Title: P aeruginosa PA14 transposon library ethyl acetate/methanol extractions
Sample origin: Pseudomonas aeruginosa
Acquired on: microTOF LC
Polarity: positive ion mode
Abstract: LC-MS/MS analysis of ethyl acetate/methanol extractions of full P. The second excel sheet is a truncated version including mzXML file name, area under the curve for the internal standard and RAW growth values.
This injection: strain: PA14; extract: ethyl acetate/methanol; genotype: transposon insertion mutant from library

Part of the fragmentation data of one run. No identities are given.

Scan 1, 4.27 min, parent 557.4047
<masses>123.1374 159.0681 185.0881 186.0606 198.1095 217.1076 228.1395 233.1347 260.1666 269.1761 270.1894 271.1915 272.2030 273.2068 274.1772 276.1440 284.2088 285.2320 286.1851 287.1916 288.1994 289.2229 292.9487 294.1719 294.6970 296.2200 298.2311 350.7441</masses>
<heights>3 15 5 3 5 5 5 4 3 3 100 23 54 9 4 4 5 4 33 6 25 3 4 3 4 4 5 6</heights>

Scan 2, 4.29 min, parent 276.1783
<masses>142.0702 144.0483 145.0564 146.0628 147.0692 159.0690 160.0746 161.0815 162.0548 162.1943 163.0478 172.0848 173.0856 174.0877 175.0662 176.0688 186.0901 187.0965 188.0728 189.0783 193.0724 202.0856 216.0985 257.2216 258.1546 259.1575 273.2070 274.1879</masses>
<heights>2 2 4 5 13 11 16 3 2 2 2 5 3 4 47 20 5 2 14 3 2 2 3 2 3 3 29 100</heights>

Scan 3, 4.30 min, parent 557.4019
<masses>112.9726 144.0448 163.0722 185.0854 199.0883 270.1860 271.1937 272.2021 273.2171 273.2945 284.2023 285.1740 286.1837 287.1943 288.1935 289.1962 296.1975 311.1256 314.9829 373.0291 414.1407 491.1994 520.3699</masses>
<heights>7 7 5 8 6 100 16 87 20 4 8 7 56 9 39 6 7 5 5 6 5 4 6</heights>

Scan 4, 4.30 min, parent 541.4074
<masses>159.0706 172.0858 192.9927 227.1005 268.1726 270.1883 270.9814 271.1916 272.2034 273.2083 274.2072 286.1797 287.2051 288.1998 310.0359 383.0930 395.4810 396.0009 402.2154 419.1779 539.3414</masses>
<heights>4 3 3 2 4 100 1 16 67 13 2 2 3 2 2 2 3 2 2 2 2</heights>

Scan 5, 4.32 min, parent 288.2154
<masses>130.0684 144.0481 146.0615 147.0693 158.0640 159.0719 160.0769 162.0580 163.0648 172.0786 173.0862 174.0593 175.0661 176.0690 183.0710 184.0786 185.0875 186.0872 188.0729 189.0760 198.0951 199.0980 212.1150 214.1277 242.1514 268.1708 270.1915 286.1845</masses>
<heights>7 6 14 8 14 100 16 28 6 31 6 8 61 19 8 34 9 35 22 4 32 6 8 4 4 4 5 73</heights>

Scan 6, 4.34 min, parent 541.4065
<masses>168.0836 173.0787 186.1037 203.1562 270.1894 271.1911 272.0630 272.2036 272.9983 273.2122 274.2189 288.2105 345.1312 401.2060 444.4335 451.4896</masses>
<heights>3 2 3 3 100 30 2 82 2 5 4 3 2 2 4 2</heights>

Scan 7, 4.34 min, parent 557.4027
<masses>159.0743 174.0949 185.0877 186.0950 190.9789 202.0856 209.2339 224.0178 227.2637 244.1426 270.1880 271.1890 272.2041 273.2082 274.1841 284.2062 286.1852 288.2035 289.1973 292.0868 296.2084 313.1527 324.8907 390.3005 541.6531</masses>
<heights>6 4 5 5 3 6 7 3 9 4 100 9 64 12 5 6 58 56 14 4 5 4 5 4 3</heights>

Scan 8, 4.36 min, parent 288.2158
<masses>130.0689 146.0623 147.0722 156.0822 158.0642 159.0712 160.0758 162.0582 172.0786 173.0855 174.0583 175.0659 176.0718 183.0705 184.0792 185.0842 186.0905 187.0948 188.0742 198.0947 199.0980 200.1081 202.0900 212.1117 226.1265 240.1382 270.1874 286.1845</masses>
<heights>7 10 6 5 22 100 13 27 24 7 5 43 12 11 26 6 31 6 14 24 8 6 6 6 4 3 5 57</heights>

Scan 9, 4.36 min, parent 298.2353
<masses>144.0450 145.0566 146.0641 150.0585 158.0647 159.0711 160.0738 162.0565 163.1538 172.0779 173.0834 174.0882 175.0638 182.0910 183.0753 184.0772 186.1214 188.0721 197.0754 198.1004 199.1012 210.0997 214.1310 217.1075 225.1166 256.1802 294.1936 296.1979</masses>
<heights>9 8 8 7 7 91 11 18 7 100 18 9 12 9 7 22 7 7 8 22 8 13 7 11 9 7 13 25</heights>

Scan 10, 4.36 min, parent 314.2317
<masses>90.0383 130.0723 146.0630 159.0674 160.0807 167.0772 168.0674 170.0898 172.0741 173.0894 174.0531 175.0625 179.1867 184.0661 185.0857 186.0878 188.0715 192.0731 203.0203 210.0833 214.0936 226.1220 242.1054 267.0883 272.2014 291.6952 296.1946 312.2514</masses>
<heights>33 73 86 77 26 31 35 29 26 27 26 100 22 25 51 29 39 32 24 29 33 30 25 26 26 33 29 22</heights>

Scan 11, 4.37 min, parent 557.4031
<masses>146.9977 162.0646 263.2374 270.1891 271.1859 271.9611 272.2029 273.2083 274.2035 283.1501 284.1993 286.1838 287.1819 288.1980 289.2031 292.1635 296.1979 301.1995 388.1129 475.1848 482.6619</masses>
<heights>6 3 3 100 13 2 84 11 4 3 8 46 18 45 8 3 4 4 3 2 3</heights>

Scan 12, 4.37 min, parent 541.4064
<masses>172.0625 185.0880 223.0841 270.1906 271.1959 272.0596 272.2061 273.2100 274.2052 282.0327 286.1876 320.3343 327.2393 383.7301 401.2449 480.1444</masses>
<heights>4 3 3 100 16 3 64 15 8 3 4 5 3 3 4 5</heights>

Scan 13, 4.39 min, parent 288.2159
<masses>130.0708 144.0476 145.0564 146.0636 147.0716 158.0639 159.0717 160.0737 162.0581 172.0786 173.0853 174.0582 175.0662 176.0723 183.0714 184.0791 185.0842 186.0886 187.0904 188.0741 198.0956 199.1003 202.0905 212.1093 226.1265 240.1413 270.1893 286.1858</masses>
<heights>5 7 5 8 5 36 100 18 30 31 12 9 57 11 18 46 16 29 6 18 47 15 5 8 6 8 5 98</heights>

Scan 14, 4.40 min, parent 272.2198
<masses>130.0695 145.0555 146.0638 147.0714 158.0644 159.0730 160.0759 161.0770 168.0842 169.0903 170.0682 172.0809 173.0841 175.0674 176.0735 183.0730 184.0805 185.0862 186.0932 187.0982 188.0748 189.0812 198.0973 199.1007 200.1068 202.0889 270.1904</masses>
<heights>4 2 4 4 4 100 18 2 13 2 1 66 10 18 1 3 82 37 18 2 6 2 6 2 2 1 83</heights>

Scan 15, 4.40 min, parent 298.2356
<masses>103.0583 144.0834 146.0666 159.0710 160.0734 172.0789 173.0862 174.0871 175.0669 176.0721 183.0731 184.0798 185.0840 186.0903 187.0969 188.0922 197.1597 198.1032 200.0794 212.1397 216.1039 225.1169 226.1222 228.1589 242.1553 268.1732 295.1382 296.2052</masses>
<heights>5 8 14 51 5 100 52 11 20 10 7 17 11 7 5 7 7 9 5 7 6 5 6 5 5 5 5 16</heights>

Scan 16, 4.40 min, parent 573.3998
<masses>159.0816 160.0747 162.0648 171.0724 198.1032 226.1126 241.1446 261.1527 270.1917 272.2244 282.1936 284.2092 285.2053 285.3271 286.1854 287.1895 288.1982 289.2019 290.2168 298.2244 299.2118 300.2343</masses>
<heights>3 2 2 4 4 4 2 2 2 5 3 3 5 6 100 19 78 12 3 2 3 2</heights>

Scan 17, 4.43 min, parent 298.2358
<masses>130.0698 145.0567 147.0673 156.0835 158.0635 159.0710 160.0712 161.0746 162.0565 167.0772 172.0788 173.0863 176.0727 177.0429 183.0723 184.0857 186.0958 194.1814 198.0963 199.0843 212.1024 224.1093 227.1254 228.1395 230.1078 242.1551 282.1990 296.1980</masses>
<heights>6 9 5 4 6 100 12 6 5 4 59 20 3 4 9 6 12 7 8 4 4 8 5 4 5 3 4 41</heights>

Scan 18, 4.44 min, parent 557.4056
<masses>146.0641 158.0647 160.0826 162.0728 173.0874 184.0834 185.0845 186.0991 197.0701 198.0912 211.1009 212.1117 214.1269 240.1357 269.8143 270.1897 271.1929 272.2044 273.2110 284.2050 285.2127 286.1848 287.1852 288.1980 289.2134 290.2208 296.2089 481.2346</masses>
<heights>2 3 2 2 3 2 5 2 2 2 2 2 2 2 2 100 24 61 6 14 3 65 15 35 8 2 2 2</heights>

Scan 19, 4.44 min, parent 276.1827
<masses>130.0723 132.0719 133.0553 142.0704 144.0833 146.0616 147.0678 159.0732 160.0743 160.1471 161.0757 162.0617 173.0820 174.0833 175.0672 176.0711 177.0822 183.0729 186.0751 187.0928 188.0750 189.0810 199.1156 204.1026 228.1491 230.1229 273.2079 274.1920</masses>
<heights>3 2 3 2 2 4 8 9 13 2 11 2 6 5 44 12 2 2 2 2 11 4 2 2 2 2 44 100</heights>

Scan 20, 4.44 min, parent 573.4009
<masses>162.0565 172.0909 173.0827 174.0616 198.0915 270.1809 271.2020 272.2116 284.2068 284.9198 285.2022 286.1857 287.1938 288.2007 289.2040 289.3159 291.2164 298.2255 300.1937 302.1628 351.2814 570.2994</masses>
<heights>7 6 10 8 5 5 7 12 13 6 7 100 18 65 14 5 9 8 6 6 8 6</heights>

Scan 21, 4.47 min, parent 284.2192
<masses>62.8917 130.0639 146.0612 147.0682 158.0643 159.0714 159.8887 160.0760 162.0568 171.0718 172.0789 173.0850 174.0583 175.0661 176.0778 180.0834 183.0696 184.0782 186.0604 188.0697 189.0781 197.0845 198.0943 199.0996 200.0789 202.0927 212.1076 240.1394</masses>
<heights>8 7 27 18 8 100 6 29 11 14 45 23 27 59 9 7 16 52 77 27 14 10 65 16 18 15 10 14</heights>

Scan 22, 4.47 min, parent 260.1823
<masses>145.1024 146.0635 147.0707 148.0736 159.0677 160.0742 161.0515 172.0774 175.0638 176.0809 177.0411 185.0876 186.0568 188.0728 189.0785 191.0933 200.1075 201.1080 202.0898 204.1112 210.0921 258.1555</masses>
<heights>6 17 25 6 8 6 11 7 100 30 9 8 34 45 22 8 8 10 7 7 9 15</heights>

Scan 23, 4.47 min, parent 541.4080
<masses>270.1902 271.1908 272.2047 273.2083</masses>
<heights>62 12 100 15</heights>

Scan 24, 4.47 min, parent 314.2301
<masses>91.0611 104.0569 118.0347 146.0621 149.0759 158.0636 159.0757 160.0758 162.0656 170.0977 172.0745 173.0898 174.0627 175.0652 180.0834 184.0778 185.0826 186.0982 188.0722 197.0786 198.0934 202.0854 203.0744 213.1429 214.0932 224.1035 296.2083 312.2057</masses>
<heights>22 14 15 14 14 15 100 28 29 16 59 17 29 24 13 29 17 21 46 15 20 15 21 17 17 16 21 14</heights>

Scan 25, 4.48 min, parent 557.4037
<masses>172.0834 175.0634 185.0876 198.1000 270.1875 271.1933 272.2054 273.2118 284.2052 286.1851 287.1871 288.2001 289.2145 290.2159 298.2083 510.2980</masses>
<heights>2 2 2 2 31 6 100 11 2 10 3 33 4 1 2 2</heights>

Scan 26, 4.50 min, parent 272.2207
<masses>158.0647 159.0723 160.0757 168.0825 172.0797 173.0846 174.0869 175.0647 184.0799 185.0855 186.0919 270.1894</masses>
<heights>3 100 19 3 70 16 3 5 29 19 10 37</heights>

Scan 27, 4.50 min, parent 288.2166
<masses>130.0693 144.0512 146.0655 147.0702 158.0650 159.0709 160.0740 162.0593 172.0791 173.0842 174.0626 175.0663 176.0717 184.0804 186.0890 187.0966 188.0728 189.0834 198.0941 199.0967 200.1068 202.0875 214.1277 270.1877 271.1915 286.1853</masses>
<heights>4 3 13 12 9 82 13 24 26 8 5 100 11 3 39 4 27 6 6 3 7 4 5 5 3 41</heights>

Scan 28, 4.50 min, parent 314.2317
<masses>105.0410 130.0647 132.0495 146.0598 158.0636 159.0703 160.0801 162.0554 172.0769 173.0829 174.0562 175.0603 183.0725 184.0795 185.0871 186.0908 188.0734 189.0782 198.0956 199.1025 216.1072 226.0927 245.1295 272.1711 294.1930 296.2074 297.2074 312.2051</masses>
<heights>16 17 16 32 80 100 56 49 52 26 49 54 21 76 72 73 25 59 28 21 18 17 19 17 17 63 23 41</heights>

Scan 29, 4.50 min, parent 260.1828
<masses>119.0757 133.0550 146.0625 147.0664 148.0813 158.0643 159.0701 162.0517 173.0702 174.0611 174.9590 175.0669 176.0733 177.0679 186.0536 188.0728 189.0807 198.0501 203.0925 230.0782 243.1574 258.1525</masses>
<heights>17 8 26 26 11 16 15 8 5 12 6 100 18 10 15 42 16 7 7 10 10 18</heights>

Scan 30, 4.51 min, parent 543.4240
<masses>172.0821 260.1674 270.1844 271.1870 272.2042 273.2072 278.2552 288.1952 289.1959 313.2201 383.1425</masses>
<heights>5 7 31 5 100 15 5 8 6 6 4</heights>
